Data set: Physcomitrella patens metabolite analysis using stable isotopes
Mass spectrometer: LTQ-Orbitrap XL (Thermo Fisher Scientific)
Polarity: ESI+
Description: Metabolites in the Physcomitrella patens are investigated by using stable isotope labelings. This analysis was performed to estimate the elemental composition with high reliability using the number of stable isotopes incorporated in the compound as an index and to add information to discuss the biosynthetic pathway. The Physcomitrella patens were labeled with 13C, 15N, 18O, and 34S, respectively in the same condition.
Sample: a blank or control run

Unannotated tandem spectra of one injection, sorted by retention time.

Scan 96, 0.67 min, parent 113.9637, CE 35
# >70%
73.028, 92.913
# 10-30%
72.036, 104.971, 69.922
# <10%
91.090, 83.947, 58.064, 69.032, 57.082, 73.889, 87.029, 55.915, 79.001

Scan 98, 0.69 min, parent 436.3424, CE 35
# >70%
391.038
# 10-30%
390.327
# <10%
392.089, 394.767, 417.907, 417.096, 149.102

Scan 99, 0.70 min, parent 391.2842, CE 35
# >70%
149.034
# 30-70%
279.151
# 10-30%
166.941
# <10%
349.839, 259.739, 372.990, 367.774, 347.137, 113.053, 345.997

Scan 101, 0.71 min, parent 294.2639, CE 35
# >70%
249.219
# <10%
252.978, 253.796, 275.835, 172.975, 231.099, 276.984, 251.149, 287.764, 270.831

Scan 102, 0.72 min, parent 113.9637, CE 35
# >70%
72.936
# 10-30%
86.034, 97.009
# <10%
69.998, 56.001, 83.932, 57.953, 85.097, 83.059, 102.959, 82.000

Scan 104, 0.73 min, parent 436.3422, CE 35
# >70%
390.999
# <10%
390.254, 392.133, 394.772, 388.828, 413.379, 395.782, 260.751, 427.010, 416.694, 259.971

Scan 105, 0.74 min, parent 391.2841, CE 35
# >70%
149.008
# 30-70%
278.872
# 10-30%
167.039, 260.245
# <10%
260.943, 349.898, 372.879, 259.085, 345.375, 387.765, 347.799, 349.259

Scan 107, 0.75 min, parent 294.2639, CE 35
# >70%
249.106
# 10-30%
252.847
# <10%
253.954, 275.973, 276.949, 231.187, 250.751, 271.821

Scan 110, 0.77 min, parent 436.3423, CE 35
# >70%
391.038
# 10-30%
390.400
# <10%
392.097, 417.895, 389.422, 394.823, 415.241, 416.836, 393.853, 395.745, 412.103

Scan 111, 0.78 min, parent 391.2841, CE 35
# >70%
149.036
# 30-70%
279.022
# 10-30%
167.055, 260.162
# <10%
260.824, 350.063, 372.966, 348.104, 346.364

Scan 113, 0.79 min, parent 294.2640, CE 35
# >70%
249.114
# 10-30%
252.890
# <10%
253.817, 275.926, 281.125, 251.134, 278.829

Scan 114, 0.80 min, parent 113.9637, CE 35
# >70%
73.015
# 10-30%
96.035, 71.951
# <10%
103.085, 56.060, 87.103, 54.932, 73.971, 57.086, 99.066, 97.003, 105.004, 87.934

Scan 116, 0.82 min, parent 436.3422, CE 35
# >70%
390.903
# <10%
392.077, 394.843, 416.651

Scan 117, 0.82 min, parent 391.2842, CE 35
# >70%
149.074
# 30-70%
279.012
# 10-30%
167.091
# <10%
259.923, 349.827, 372.848

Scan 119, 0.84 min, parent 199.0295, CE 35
# >70%
158.042
# 30-70%
74.045
# 10-30%
100.101
# <10%
153.013, 181.079, 117.101, 155.125, 72.045, 178.037, 176.063

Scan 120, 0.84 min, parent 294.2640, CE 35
# >70%
249.067
# <10%
230.974, 275.867, 253.839, 276.860, 252.968, 250.987, 271.167, 237.966, 219.939, 115.023, 173.001

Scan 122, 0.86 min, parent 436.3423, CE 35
# >70%
390.933
# <10%
392.070, 394.732, 149.188, 417.407

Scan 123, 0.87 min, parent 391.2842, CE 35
# >70%
149.075
# 30-70%
279.017
# 10-30%
167.078
# <10%
259.731, 349.936, 373.055, 258.953, 324.749, 121.154

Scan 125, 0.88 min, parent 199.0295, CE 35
# >70%
158.007
# 10-30%
100.105
# <10%
181.063, 153.081, 117.066, 126.914, 163.179

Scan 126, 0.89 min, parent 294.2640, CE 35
# >70%
249.041
# 10-30%
253.075
# <10%
275.947, 173.152, 231.221, 253.984, 276.930, 249.773, 271.883

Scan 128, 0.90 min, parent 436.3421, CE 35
# >70%
391.093
# 10-30%
390.466
# <10%
392.043, 278.690, 414.158, 417.910, 149.115, 388.782

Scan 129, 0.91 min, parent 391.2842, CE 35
# >70%
149.128
# 10-30%
279.098, 167.055, 260.058, 260.715
# <10%
345.012, 349.839, 121.122, 258.765, 350.808

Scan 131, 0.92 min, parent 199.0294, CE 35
# >70%
158.010
# 30-70%
74.055
# 10-30%
100.066
# <10%
181.044, 153.069, 163.102, 184.069, 72.074, 175.898

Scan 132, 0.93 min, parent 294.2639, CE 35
# >70%
249.089
# <10%
252.921, 276.007, 254.022, 230.974, 173.140, 276.933, 251.068, 270.738, 238.263, 284.846

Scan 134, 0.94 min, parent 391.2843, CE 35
# >70%
149.063
# 30-70%
278.970
# 10-30%
167.088, 260.750
# <10%
260.129, 349.917, 347.158, 348.887, 150.072, 372.315, 279.978, 351.055, 345.253, 382.194, 346.077, 373.267, 299.035, 344.072

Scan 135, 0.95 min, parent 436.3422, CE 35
# >70%
390.997
# <10%
390.318, 417.868, 394.964, 148.917, 260.145, 418.673

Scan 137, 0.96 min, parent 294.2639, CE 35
# >70%
249.242
# 10-30%
252.992
# <10%
253.944, 275.955, 231.134, 277.004, 173.002, 251.125, 285.205, 175.204, 235.278, 221.281, 250.249

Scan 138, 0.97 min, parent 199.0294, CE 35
# >70%
157.972
# 10-30%
74.070, 100.068
# <10%
181.049, 153.093, 156.941, 175.784

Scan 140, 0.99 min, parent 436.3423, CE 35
# >70%
390.982
# <10%
392.068, 149.004, 394.925, 418.786

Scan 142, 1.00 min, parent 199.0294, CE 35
# >70%
157.975
# 30-70%
74.090
# 10-30%
100.131
# <10%
181.002, 153.093, 117.051, 156.891, 127.086, 72.094, 121.100
